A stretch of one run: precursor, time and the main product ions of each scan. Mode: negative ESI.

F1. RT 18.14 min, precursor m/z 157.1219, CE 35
```text
157.1220 / 100.0
102.0083 / 6.3
90.9698 / 4.8
130.0028 / 2.5
113.0592 / 2.1
139.0748 / 0.5
```

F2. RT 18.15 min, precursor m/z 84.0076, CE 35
```text
84.0075 / 100.0
53.5771 / 37.2
51.5324 / 32.0
52.9006 / 29.7
54.5953 / 26.8
```

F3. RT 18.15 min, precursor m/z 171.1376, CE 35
```text
171.1377 / 100.0
144.0188 / 10.0
127.0751 / 7.2
127.1112 / 5.0
96.9587 / 4.5
89.0127 / 1.9
100.9864 / 1.7
59.0123 / 1.7
142.9638 / 1.6
111.0798 / 1.6
145.0030 / 1.4
145.0132 / 1.3
153.0907 / 1.3
116.0235 / 1.0
109.0644 / 1.0
156.0057 / 0.9
71.0486 / 0.9
152.9265 / 0.9
153.1262 / 0.8
86.0229 / 0.7
83.0488 / 0.7
152.0266 / 0.7
85.0279 / 0.7
125.0959 / 0.7
127.9973 / 0.7
80.9780 / 0.6
56.0161 / 0.6
```

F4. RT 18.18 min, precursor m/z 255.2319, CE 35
```text
255.2320 / 100.0
236.9074 / 0.6
```

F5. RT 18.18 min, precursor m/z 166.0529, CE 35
```text
166.0529 / 100.0
79.9558 / 32.7
80.9636 / 2.4
68.9942 / 1.0
90.0083 / 0.9
97.0027 / 0.8
150.0081 / 0.5
```

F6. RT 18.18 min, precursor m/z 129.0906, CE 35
```text
129.0907 / 100.0
59.0124 / 8.0
88.0389 / 7.3
85.0644 / 6.4
111.0434 / 4.4
86.0595 / 3.5
57.0331 / 2.6
83.0487 / 2.4
112.0389 / 2.2
85.0279 / 2.1
71.0123 / 1.3
101.0711 / 1.2
101.0228 / 1.2
110.9395 / 1.1
100.0027 / 1.1
73.0279 / 1.0
58.0283 / 1.0
111.9390 / 0.8
```

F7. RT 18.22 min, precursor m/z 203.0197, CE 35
```text
176.0088 / 100.0
133.0029 / 33.6
121.0030 / 30.0
77.0130 / 21.7
148.9978 / 21.6
105.0079 / 11.3
89.0130 / 10.4
160.0137 / 10.3
132.0187 / 6.4
148.0138 / 3.8
203.0197 / 3.7
65.9968 / 3.4
185.9922 / 2.9
116.0237 / 2.8
177.0118 / 2.2
117.0079 / 1.7
105.9920 / 1.5
65.0130 / 1.5
137.9390 / 1.3
161.0087 / 1.2
131.0112 / 1.1
135.9434 / 1.0
```

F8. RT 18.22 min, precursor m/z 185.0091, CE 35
```text
185.0092 / 100.0
135.9436 / 43.0
65.0131 / 42.8
114.0083 / 28.9
157.9982 / 19.3
102.0083 / 15.7
141.0190 / 11.6
65.9970 / 11.5
60.9918 / 7.3
141.0905 / 7.2
142.0031 / 6.6
130.0034 / 6.0
122.9661 / 3.3
118.0029 / 2.6
89.0126 / 2.4
140.9763 / 2.2
141.1268 / 2.1
109.9405 / 1.9
97.0643 / 1.8
59.0123 / 1.8
115.0113 / 1.7
119.0069 / 1.7
157.0144 / 1.6
113.0596 / 1.4
142.0226 / 1.4
114.9561 / 1.3
123.0796 / 1.3
87.0072 / 1.1
```

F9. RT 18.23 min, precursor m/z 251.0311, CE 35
```text
180.0302 / 100.0
214.9253 / 41.0
206.0096 / 40.9
232.9366 / 12.6
251.0315 / 10.2
153.0192 / 9.2
208.0251 / 7.5
165.0190 / 6.5
181.0074 / 4.6
180.0039 / 3.2
179.0227 / 2.6
126.0082 / 2.3
207.0416 / 2.3
154.9583 / 1.4
214.9472 / 1.2
223.0358 / 1.2
194.9507 / 1.2
166.0519 / 1.1
```

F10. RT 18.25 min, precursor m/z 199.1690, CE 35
```text
199.1690 / 100.0
181.9981 / 16.0
154.9586 / 5.1
126.0080 / 4.9
154.0030 / 2.8
172.0135 / 2.0
155.1068 / 1.6
173.0094 / 1.5
102.0082 / 1.4
117.0079 / 1.3
78.9574 / 1.3
171.0059 / 1.2
183.0015 / 1.1
156.0188 / 1.0
137.0958 / 1.0
106.0469 / 1.0
180.9553 / 0.9
133.9703 / 0.9
59.0125 / 0.9
101.0131 / 0.9
```

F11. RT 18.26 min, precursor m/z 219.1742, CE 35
```text
219.1743 / 100.0
148.9978 / 6.1
201.9883 / 5.6
176.0093 / 3.6
65.9970 / 2.9
149.9816 / 2.2
157.9982 / 2.1
136.0134 / 2.0
106.0033 / 1.9
124.9977 / 1.8
77.0128 / 1.3
78.9574 / 1.2
193.0255 / 1.1
136.9978 / 1.1
65.0131 / 0.9
176.9927 / 0.9
192.0031 / 0.8
200.9015 / 0.8
121.0028 / 0.7
121.9976 / 0.7
117.0189 / 0.6
109.0023 / 0.6
161.1096 / 0.6
102.0083 / 0.6
164.0085 / 0.5
```

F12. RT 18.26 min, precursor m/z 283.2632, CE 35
```text
283.2631 / 100.0
256.0365 / 3.6
166.0527 / 1.3
135.9433 / 1.1
190.0148 / 0.9
257.3079 / 0.7
60.9109 / 0.5
```

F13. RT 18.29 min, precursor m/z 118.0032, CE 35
```text
118.0033 / 100.0
65.9971 / 7.5
94.9915 / 6.8
74.0314 / 2.0
73.0281 / 1.2
59.0124 / 0.7
74.0237 / 0.7
58.0298 / 0.5
```

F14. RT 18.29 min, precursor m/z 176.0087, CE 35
```text
176.0087 / 100.0
121.0030 / 72.9
77.0131 / 51.6
148.9978 / 39.6
78.9576 / 20.7
90.0083 / 14.9
65.9970 / 11.3
133.0030 / 8.4
167.9929 / 8.2
105.0078 / 8.0
149.9827 / 6.5
158.9239 / 4.6
121.9870 / 3.7
157.9082 / 3.2
65.0131 / 2.8
158.9080 / 2.4
133.9982 / 2.3
148.0138 / 1.8
104.0239 / 1.8
122.0060 / 1.7
105.9921 / 1.5
89.0128 / 1.5
```

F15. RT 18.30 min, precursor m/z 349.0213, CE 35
```text
165.0194 / 100.0
349.0201 / 27.0
294.0158 / 23.2
293.0317 / 13.3
321.0265 / 11.1
266.0208 / 10.0
190.0142 / 8.1
157.0141 / 6.3
206.0094 / 3.4
180.0302 / 2.1
241.0254 / 1.8
279.0274 / 1.7
217.0257 / 1.4
293.9842 / 1.3
278.0213 / 1.2
252.0164 / 1.2
305.0309 / 1.0
```

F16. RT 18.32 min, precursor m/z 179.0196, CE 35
```text
65.0131 / 100.0
109.0028 / 81.8
65.9970 / 52.3
136.0137 / 52.2
108.0188 / 18.5
179.0218 / 6.4
93.0080 / 5.1
161.9930 / 4.7
152.0086 / 4.4
110.0064 / 2.0
136.9976 / 1.5
126.0083 / 1.4
161.0441 / 1.2
137.0172 / 1.2
```

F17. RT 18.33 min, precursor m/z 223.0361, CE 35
```text
180.0302 / 100.0
153.0191 / 36.4
206.0095 / 28.4
223.0365 / 24.4
126.0082 / 8.3
168.0300 / 6.0
156.9417 / 3.8
196.0252 / 3.8
179.0223 / 3.3
181.0327 / 1.3
```

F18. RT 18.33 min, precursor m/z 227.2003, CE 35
```text
227.2007 / 100.0
201.0040 / 3.0
156.0301 / 3.0
128.9386 / 2.9
101.9277 / 2.6
172.0139 / 2.4
199.0241 / 2.0
102.0081 / 1.7
198.0170 / 1.6
184.0259 / 1.5
157.0138 / 1.5
183.0302 / 1.5
157.9984 / 1.4
185.0090 / 1.3
140.0084 / 1.3
73.0277 / 1.3
183.1381 / 1.1
65.0132 / 1.1
172.9980 / 1.0
195.1302 / 0.9
145.9988 / 0.9
208.9347 / 0.9
186.1985 / 0.8
65.9967 / 0.8
113.8857 / 0.8
```

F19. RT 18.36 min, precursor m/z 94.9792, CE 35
```text
76.9686 / 100.0
94.9792 / 76.4
77.9681 / 1.4
58.9705 / 1.1
```

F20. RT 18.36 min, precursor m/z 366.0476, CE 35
```text
180.0302 / 100.0
366.0481 / 99.3
295.0475 / 83.0
323.0422 / 32.2
322.0582 / 28.3
349.0221 / 26.7
205.0254 / 18.0
246.0527 / 7.6
321.0253 / 7.1
190.0140 / 6.3
206.0093 / 5.9
268.0367 / 5.6
305.0320 / 4.7
339.0385 / 4.4
324.0279 / 3.8
280.0365 / 3.6
165.0194 / 3.5
185.0089 / 3.5
166.0529 / 3.3
278.0227 / 3.2
153.0188 / 3.0
179.0224 / 2.7
322.0198 / 2.2
306.0149 / 2.1
141.0186 / 1.9
294.0172 / 1.7
270.0507 / 1.5
338.0519 / 1.4
```

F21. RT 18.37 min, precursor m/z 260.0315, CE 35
```text
190.0145 / 100.0
217.0256 / 40.3
260.0317 / 1.8
206.0097 / 1.6
114.0080 / 1.2
233.0187 / 1.0
78.9576 / 1.0
```

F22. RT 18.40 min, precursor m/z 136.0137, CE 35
```text
136.0137 / 100.0
65.9971 / 73.6
65.0131 / 27.4
109.9405 / 19.9
93.0079 / 11.5
109.0028 / 3.6
67.0006 / 1.0
```

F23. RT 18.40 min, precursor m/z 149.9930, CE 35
```text
149.9928 / 100.0
106.0032 / 72.9
121.9981 / 14.4
136.0151 / 2.9
97.9866 / 2.9
133.9985 / 2.5
65.9967 / 2.0
107.0063 / 1.6
123.0027 / 1.5
```

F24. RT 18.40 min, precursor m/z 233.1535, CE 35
```text
233.1538 / 100.0
214.9250 / 4.0
136.0133 / 3.5
190.0144 / 2.6
206.0287 / 2.0
83.0486 / 1.9
206.0081 / 1.4
101.1357 / 1.1
88.8901 / 1.1
129.8729 / 1.1
83.8818 / 1.1
75.1101 / 1.1
```

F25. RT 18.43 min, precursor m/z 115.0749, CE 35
```text
115.0749 / 100.0
71.0488 / 21.1
59.0124 / 5.0
74.9922 / 2.9
98.0232 / 2.7
97.0279 / 2.6
71.0123 / 2.5
74.0231 / 2.4
72.0439 / 2.3
87.0547 / 1.1
69.0329 / 1.1
73.0392 / 0.9
89.0130 / 0.8
85.9194 / 0.7
88.0391 / 0.6
```

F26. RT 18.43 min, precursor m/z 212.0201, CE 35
```text
185.0091 / 100.0
212.0201 / 44.9
139.0162 / 8.0
114.0082 / 6.7
169.0143 / 6.5
88.0051 / 5.4
142.0030 / 4.5
118.0033 / 4.1
65.9969 / 4.0
145.0140 / 3.6
65.0131 / 2.4
115.0162 / 2.1
155.0113 / 1.9
186.0127 / 1.8
184.0250 / 1.7
148.1118 / 1.3
141.0194 / 1.1
136.0138 / 1.1
64.9689 / 1.1
```

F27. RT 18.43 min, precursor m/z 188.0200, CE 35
```text
118.0033 / 100.0
161.0089 / 42.6
160.0136 / 21.3
65.9970 / 17.2
65.0130 / 16.2
148.9605 / 9.2
145.0141 / 8.6
90.0084 / 7.5
117.0082 / 7.0
125.0958 / 6.8
139.9362 / 5.6
126.0990 / 5.2
144.0186 / 4.6
160.0251 / 4.0
89.0132 / 3.1
```

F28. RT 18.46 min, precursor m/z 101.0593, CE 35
```text
101.0593 / 100.0
60.9917 / 26.9
56.9944 / 13.7
99.0411 / 2.6
58.0284 / 2.5
73.0279 / 1.7
60.0076 / 1.5
73.9950 / 0.9
73.0392 / 0.7
57.0331 / 0.6
80.0101 / 0.5
```

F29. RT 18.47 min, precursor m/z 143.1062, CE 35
```text
143.1062 / 100.0
100.0025 / 5.2
99.0437 / 5.0
99.9243 / 2.4
99.0800 / 1.7
73.0280 / 1.6
125.0595 / 1.5
89.0131 / 1.2
83.0486 / 1.1
71.0487 / 0.7
100.0754 / 0.6
71.0122 / 0.6
59.0124 / 0.6
115.0387 / 0.6
97.0641 / 0.5
111.9364 / 0.5
110.9380 / 0.5
```

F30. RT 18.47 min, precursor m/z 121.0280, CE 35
```text
121.0281 / 100.0
94.9916 / 51.7
65.9971 / 12.2
94.0284 / 6.2
93.0330 / 4.0
66.0334 / 1.6
79.9559 / 1.6
93.9614 / 0.6
71.0992 / 0.6
58.9702 / 0.5
```

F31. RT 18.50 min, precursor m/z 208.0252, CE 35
```text
208.0252 / 100.0
179.0223 / 28.8
153.0192 / 18.3
180.0302 / 17.7
165.0194 / 5.6
126.0084 / 5.4
206.0100 / 2.6
181.0140 / 1.8
190.0146 / 1.1
181.0334 / 0.9
114.0084 / 0.6
```

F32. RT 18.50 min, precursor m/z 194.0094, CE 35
```text
194.0094 / 100.0
65.9971 / 36.1
102.0083 / 16.4
166.0142 / 5.0
124.0029 / 4.9
124.0132 / 4.2
149.9926 / 3.0
154.9584 / 2.6
164.0116 / 2.0
176.9269 / 1.9
151.0139 / 1.8
96.0072 / 1.7
140.0111 / 1.6
123.0186 / 1.6
90.0080 / 1.6
167.0086 / 1.4
142.0030 / 1.4
176.9405 / 1.2
118.0027 / 1.2
94.9918 / 1.0
92.0002 / 0.8
61.8917 / 0.7
```

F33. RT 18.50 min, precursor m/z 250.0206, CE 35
```text
180.0038 / 100.0
166.0531 / 28.2
109.0028 / 19.4
207.0149 / 17.0
180.0278 / 13.0
214.9250 / 12.5
136.9976 / 9.6
206.0095 / 8.3
207.0411 / 7.7
222.0518 / 7.3
93.0079 / 7.2
136.0133 / 7.0
108.0190 / 4.0
133.9980 / 3.9
137.0227 / 3.6
152.0089 / 3.4
232.9370 / 2.6
65.0131 / 1.5
208.0452 / 1.5
90.0084 / 1.4
215.0528 / 1.3
79.9556 / 1.2
```

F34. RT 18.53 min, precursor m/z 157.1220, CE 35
```text
157.1220 / 100.0
102.0083 / 6.8
90.9700 / 6.1
130.0033 / 2.5
113.0595 / 2.0
113.0953 / 0.6
```

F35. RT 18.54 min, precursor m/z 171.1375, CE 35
```text
171.1377 / 100.0
144.0187 / 9.8
127.0751 / 6.6
127.1115 / 5.5
96.9587 / 3.9
145.0028 / 2.0
145.0141 / 1.9
153.0909 / 1.8
125.0956 / 1.8
142.9635 / 1.7
59.0124 / 1.5
100.9865 / 1.3
116.0242 / 1.0
152.9270 / 1.0
71.0487 / 1.0
89.0128 / 0.9
86.0235 / 0.9
99.0802 / 0.8
111.0797 / 0.8
102.0087 / 0.8
109.0640 / 0.7
```

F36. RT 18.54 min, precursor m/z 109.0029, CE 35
```text
65.9971 / 100.0
65.0131 / 65.5
109.0028 / 26.9
81.9919 / 19.5
81.0443 / 13.7
67.0286 / 10.2
92.9999 / 7.2
66.0335 / 5.9
91.0206 / 4.7
82.0282 / 4.2
64.0052 / 2.8
68.0126 / 2.8
79.0287 / 1.7
74.9892 / 1.7
```

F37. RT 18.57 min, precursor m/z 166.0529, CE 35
```text
166.0529 / 100.0
79.9558 / 30.9
80.9637 / 2.4
90.0082 / 1.3
68.9943 / 1.2
97.0028 / 0.9
150.0080 / 0.8
121.0024 / 0.5
```

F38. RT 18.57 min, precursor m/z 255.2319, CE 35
```text
255.2320 / 100.0
236.9068 / 0.9
```

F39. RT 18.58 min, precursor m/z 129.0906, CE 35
```text
129.0906 / 100.0
85.0644 / 8.2
59.0124 / 7.8
88.0387 / 7.0
83.0486 / 5.0
111.0434 / 4.9
85.0279 / 3.3
57.0331 / 2.1
112.0390 / 2.0
73.0280 / 1.9
86.0597 / 1.8
65.9968 / 1.4
58.0283 / 1.3
87.0551 / 1.1
86.0230 / 0.8
```

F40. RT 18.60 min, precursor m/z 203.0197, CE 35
```text
176.0088 / 100.0
133.0029 / 32.3
121.0029 / 30.5
77.0130 / 23.6
148.9978 / 21.7
160.0136 / 12.6
105.0079 / 11.6
89.0130 / 10.4
132.0189 / 7.0
203.0198 / 4.9
65.9969 / 3.5
148.0136 / 3.5
185.9933 / 2.4
116.0237 / 2.2
117.0076 / 1.9
105.9918 / 1.6
137.9386 / 1.6
161.0088 / 1.3
177.0131 / 1.3
175.0246 / 1.2
65.0130 / 1.2
159.0307 / 1.1
```

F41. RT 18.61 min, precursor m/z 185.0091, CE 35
```text
185.0092 / 100.0
135.9436 / 41.7
65.0131 / 41.1
114.0082 / 26.6
157.9982 / 17.6
65.9971 / 13.5
102.0083 / 13.4
141.0191 / 8.7
142.0033 / 6.7
60.9916 / 6.1
141.0905 / 5.9
130.0033 / 4.4
157.0144 / 3.1
97.0644 / 2.6
109.9404 / 2.0
122.9659 / 1.9
125.0958 / 1.9
140.9763 / 1.8
142.0225 / 1.8
118.0028 / 1.7
141.1272 / 1.6
115.0115 / 1.4
113.0594 / 1.1
87.0070 / 1.1
114.9568 / 1.0
136.9468 / 1.0
89.0129 / 1.0
75.0629 / 1.0
```

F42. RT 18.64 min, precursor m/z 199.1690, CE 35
```text
199.1690 / 100.0
181.9983 / 12.3
154.9583 / 5.7
126.0082 / 3.8
154.0031 / 3.0
102.0082 / 2.2
155.1062 / 2.1
78.9575 / 1.9
172.0134 / 1.8
117.0077 / 1.3
173.0096 / 1.3
155.1422 / 1.3
172.0266 / 1.1
137.0952 / 1.0
101.0133 / 1.0
114.0082 / 1.0
131.0349 / 0.8
79.9457 / 0.6
```

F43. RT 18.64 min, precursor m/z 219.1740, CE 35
```text
219.1742 / 100.0
148.9978 / 6.8
201.9886 / 4.8
65.9970 / 3.2
149.9818 / 2.8
176.0085 / 2.8
136.0136 / 2.5
106.0029 / 2.2
157.9979 / 1.8
78.9575 / 1.4
193.0263 / 1.2
124.9979 / 1.0
148.0139 / 1.0
136.9977 / 0.8
65.0128 / 0.8
121.9977 / 0.7
173.1506 / 0.6
94.9912 / 0.6
197.8105 / 0.6
82.9430 / 0.5
83.0756 / 0.5
```

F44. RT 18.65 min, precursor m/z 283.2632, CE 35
```text
283.2631 / 100.0
256.0365 / 2.3
166.0530 / 1.7
190.0145 / 0.7
206.0089 / 0.6
211.1321 / 0.6
109.9400 / 0.6
188.1423 / 0.6
216.0764 / 0.6
95.0763 / 0.5
```

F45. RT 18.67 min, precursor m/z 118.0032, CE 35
```text
118.0032 / 100.0
65.9971 / 9.3
94.9915 / 8.2
74.0311 / 1.9
73.0279 / 1.4
59.0123 / 1.1
75.0068 / 0.8
53.9799 / 0.6
75.9301 / 0.6
```

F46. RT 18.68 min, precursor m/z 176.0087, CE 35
```text
176.0087 / 100.0
121.0029 / 69.4
77.0130 / 49.4
148.9978 / 34.2
78.9575 / 23.3
90.0082 / 12.5
65.9970 / 11.8
133.0027 / 7.3
167.9924 / 6.2
105.0077 / 6.0
158.9241 / 5.9
149.9818 / 5.4
158.9078 / 3.2
157.9085 / 3.0
121.9869 / 2.9
122.0066 / 2.3
148.0138 / 2.0
104.0239 / 1.9
105.9917 / 1.7
```

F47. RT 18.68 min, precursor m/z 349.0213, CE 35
```text
165.0193 / 100.0
349.0199 / 27.3
294.0157 / 20.8
293.0318 / 13.7
321.0266 / 11.7
266.0209 / 10.7
190.0144 / 8.8
157.0137 / 6.2
206.0091 / 3.7
217.0255 / 3.0
180.0306 / 1.6
322.0272 / 1.6
278.0209 / 1.6
164.9988 / 1.5
279.0307 / 1.5
241.0272 / 1.4
181.0335 / 1.1
```

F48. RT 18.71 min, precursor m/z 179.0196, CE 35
```text
65.0131 / 100.0
109.0028 / 76.8
65.9971 / 51.5
136.0137 / 49.5
108.0188 / 17.6
179.0218 / 6.2
152.0086 / 5.0
161.9931 / 4.1
93.0083 / 4.1
94.9916 / 1.7
136.9981 / 1.5
110.0063 / 1.5
```

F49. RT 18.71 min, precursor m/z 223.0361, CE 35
```text
180.0301 / 100.0
153.0191 / 34.4
206.0095 / 26.8
223.0365 / 24.4
126.0083 / 7.5
168.0301 / 4.9
156.9418 / 3.4
196.0254 / 3.2
179.0223 / 3.0
```

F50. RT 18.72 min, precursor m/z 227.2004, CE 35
```text
227.2007 / 100.0
201.0039 / 3.6
128.9386 / 3.0
183.0302 / 2.7
102.0079 / 1.8
157.9983 / 1.8
156.0301 / 1.8
137.9390 / 1.6
172.0137 / 1.6
198.0174 / 1.5
199.0236 / 1.4
101.9277 / 1.2
186.9027 / 1.2
184.0263 / 1.1
200.0067 / 0.9
108.0761 / 0.9
104.8998 / 0.8
78.9586 / 0.8
```

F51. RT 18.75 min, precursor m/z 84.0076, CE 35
```text
84.0076 / 100.0
50.0491 / 35.8
56.2072 / 31.7
```

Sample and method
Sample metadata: blank injection
